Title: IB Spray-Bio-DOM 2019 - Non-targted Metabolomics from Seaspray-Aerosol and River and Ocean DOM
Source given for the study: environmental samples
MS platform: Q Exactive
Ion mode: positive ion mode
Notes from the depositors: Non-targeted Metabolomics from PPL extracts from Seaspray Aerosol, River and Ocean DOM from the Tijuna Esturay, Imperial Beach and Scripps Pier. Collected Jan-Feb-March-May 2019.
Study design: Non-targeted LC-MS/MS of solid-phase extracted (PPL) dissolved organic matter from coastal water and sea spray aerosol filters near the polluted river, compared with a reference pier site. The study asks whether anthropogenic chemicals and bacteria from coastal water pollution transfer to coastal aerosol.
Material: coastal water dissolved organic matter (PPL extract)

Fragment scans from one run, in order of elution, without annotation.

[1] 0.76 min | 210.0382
mz,intensity
84.960,100
102.970,22
120.981,10
146.030,2
169.011,20
187.022,99
205.033,12
210.038,4

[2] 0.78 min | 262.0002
mz,intensity
140.010,8
141.017,36
158.021,13
159.027,72
172.943,8
174.938,12
177.038,11
190.953,8
192.949,14
197.954,7
215.965,11
216.003,7
238.984,100
256.995,57

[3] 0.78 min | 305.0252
mz,intensity
141.017,28
158.021,8
159.027,56
161.023,4
172.943,5
177.038,8
238.984,100
240.980,16
256.995,60
258.929,8
258.991,14
262.000,5
276.939,4
305.026,7

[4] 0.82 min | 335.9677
mz,intensity
85.059,100
102.086,3
141.017,5
159.028,8
220.973,3
238.984,71
256.995,46
262.001,2
272.139,2

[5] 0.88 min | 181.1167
mz,intensity
81.034,3
85.065,4
93.070,3
95.049,3
107.086,4
111.969,2
113.060,100
121.065,3
121.101,5
135.081,4
135.117,3
163.075,2
163.112,3
181.120,12

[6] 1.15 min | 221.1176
mz,intensity
95.049,10
105.070,10
107.086,10
133.101,13
135.081,10
137.060,22
153.055,14
161.096,100
165.055,65
175.112,32
179.107,56
193.123,11
203.107,32
221.114,87

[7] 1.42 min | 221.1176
mz,intensity
90.977,10
105.070,8
119.086,11
133.101,19
137.060,22
147.081,8
147.117,7
161.096,100
165.055,66
175.112,30
179.107,50
193.122,15
203.107,25
221.116,89

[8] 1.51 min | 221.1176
mz,intensity
105.070,9
119.086,10
133.101,16
137.060,24
147.117,8
161.096,98
165.055,63
175.076,9
175.112,40
179.107,54
193.122,12
203.070,13
203.106,27
221.116,100

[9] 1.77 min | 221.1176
mz,intensity
90.977,13
111.081,31
123.081,13
133.101,14
137.060,28
161.096,100
165.055,79
175.088,24
175.112,32
179.107,66
193.081,13
193.122,11
203.106,32
221.115,99

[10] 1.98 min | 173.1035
mz,intensity
90.903,3
95.086,2
97.008,2
99.003,6
105.047,3
109.102,2
122.019,38
127.076,3
132.004,9
137.126,3
145.102,2
149.941,11
150.014,66
173.104,100

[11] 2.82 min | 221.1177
mz,intensity
105.070,9
119.086,8
133.101,13
137.060,22
147.117,8
161.096,100
161.133,8
165.055,67
175.076,8
175.112,31
179.107,48
193.123,12
203.106,26
221.115,75

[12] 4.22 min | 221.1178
mz,intensity
119.086,10
133.102,20
137.060,17
147.081,13
147.117,10
161.096,100
165.055,72
175.075,11
175.112,40
176.108,12
179.107,45
193.123,11
203.106,28
221.115,80

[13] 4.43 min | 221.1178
mz,intensity
105.070,17
119.086,13
133.102,14
137.060,26
147.081,18
147.117,11
161.096,100
165.055,68
175.112,44
179.107,53
193.123,14
203.070,12
203.107,31
221.115,85

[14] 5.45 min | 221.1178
mz,intensity
119.086,14
133.102,22
137.060,18
147.081,12
161.096,100
165.055,45
175.076,13
175.112,37
179.107,42
193.123,13
203.071,13
203.106,39
204.102,14
221.116,80

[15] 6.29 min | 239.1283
mz,intensity
85.029,77
89.060,51
95.086,34
97.065,36
107.086,40
125.096,100
137.096,80
139.076,31
161.096,43
163.076,35
179.107,64
197.118,35
221.117,79
239.126,54

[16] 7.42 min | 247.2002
mz,intensity
214.134,30
229.158,14
247.200,100

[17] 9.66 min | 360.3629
mz,intensity
91.054,47
186.223,1
268.300,29
324.363,16
360.366,100

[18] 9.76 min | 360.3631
mz,intensity
91.054,45
186.222,1
268.300,27
324.363,15
360.367,100

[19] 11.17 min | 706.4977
mz,intensity
85.101,5
184.073,2
327.079,27
328.082,11
383.141,30
439.204,54
453.221,6
454.223,8
495.267,100
551.329,49
579.359,2
580.363,13
607.392,50
663.455,33

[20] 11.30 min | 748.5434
mz,intensity
85.076,3
85.101,11
104.107,3
327.079,57
453.220,31
579.360,36
705.501,100

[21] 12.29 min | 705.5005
mz,intensity
85.101,20
251.046,3
327.078,95
453.219,53
579.360,65
705.500,100

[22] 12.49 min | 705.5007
mz,intensity
85.101,20
251.046,3
327.079,100
453.220,51
579.361,54
705.500,87

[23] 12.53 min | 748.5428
mz,intensity
85.101,13
327.079,65
453.220,38
579.361,43
705.501,100

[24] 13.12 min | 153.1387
mz,intensity
79.997,9
88.004,6
89.002,100
98.007,36
100.014,11
101.011,23
111.968,11
112.018,88
117.960,30
118.968,5
129.979,4
135.970,18
140.976,11
153.139,23

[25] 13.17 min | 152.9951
mz,intensity
88.004,15
88.953,14
89.002,100
98.007,40
100.015,21
101.011,11
111.020,8
111.968,68
112.018,59
117.960,26
129.979,32
135.970,16
140.976,11
152.995,9
